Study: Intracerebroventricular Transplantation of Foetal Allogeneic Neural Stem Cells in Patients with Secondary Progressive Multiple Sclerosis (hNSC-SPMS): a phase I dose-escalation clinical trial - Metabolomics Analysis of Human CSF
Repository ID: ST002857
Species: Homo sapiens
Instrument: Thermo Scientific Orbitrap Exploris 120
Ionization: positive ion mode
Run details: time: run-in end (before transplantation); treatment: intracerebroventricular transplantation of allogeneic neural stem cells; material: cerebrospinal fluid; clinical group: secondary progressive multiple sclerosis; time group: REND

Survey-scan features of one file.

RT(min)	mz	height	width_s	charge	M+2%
0.11	98.016	7.9e4	6	-	-
0.11	77.500	4.3e4	8	-	-
0.12	467.801	1.1e5	15	-	-
0.12	115.964	2.2e5	28	-	-
0.13	98.060	3.9e4	3	-	-
0.14	119.029	6.2e4	5	-	-
0.14	75.100	4.0e4	2	-	-
0.15	88.503	4.2e4	17	-	-
0.15	485.812	9.2e4	17	-	-
0.16	83.039	3.7e4	22	-	-
0.19	466.817	6.4e4	26	-	-
0.19	98.016	4.3e4	6	-	-
0.19	101.012	9.7e4	1	-	-
0.19	261.891	4.5e4	26	-	-
0.21	243.196	4.3e4	20	-	-
0.21	101.012	7.8e4	4	-	-
0.22	148.958	3.7e4	23	-	-
0.23	252.886	4.8e4	24	-	-
0.24	119.030	4.4e4	15	-	-
0.24	89.002	3.9e4	7	-	-
0.25	249.957	4.1e4	7	-	-
0.26	149.956	2.2e5	25	-	-
0.26	292.376	1.5e5	26	-	-
0.26	259.402	6.1e4	12	-	-
0.26	503.108	4.0e4	23	-	-
0.27	255.376	1.1e5	26	-	-
0.28	265.886	3.9e4	16	-	-
0.28	98.016	3.8e4	6	-	-
0.28	291.378	6.3e4	7	-	-
0.28	140.987	4.0e4	26	-	-
0.29	235.960	4.3e4	5	-	-
0.29	227.983	4.2e4	27	-	-
0.29	283.370	4.2e4	18	-	-
0.29	110.522	1.6e5	3	-	-
0.30	101.012	7.1e4	2	-	-
0.30	266.884	1.2e5	26	-	-
0.31	163.940	4.4e4	28	-	-
0.32	702.214	3.9e4	32	-	-
0.33	217.003	4.8e4	21	-	-
0.33	236.939	7.7e4	23	-	-
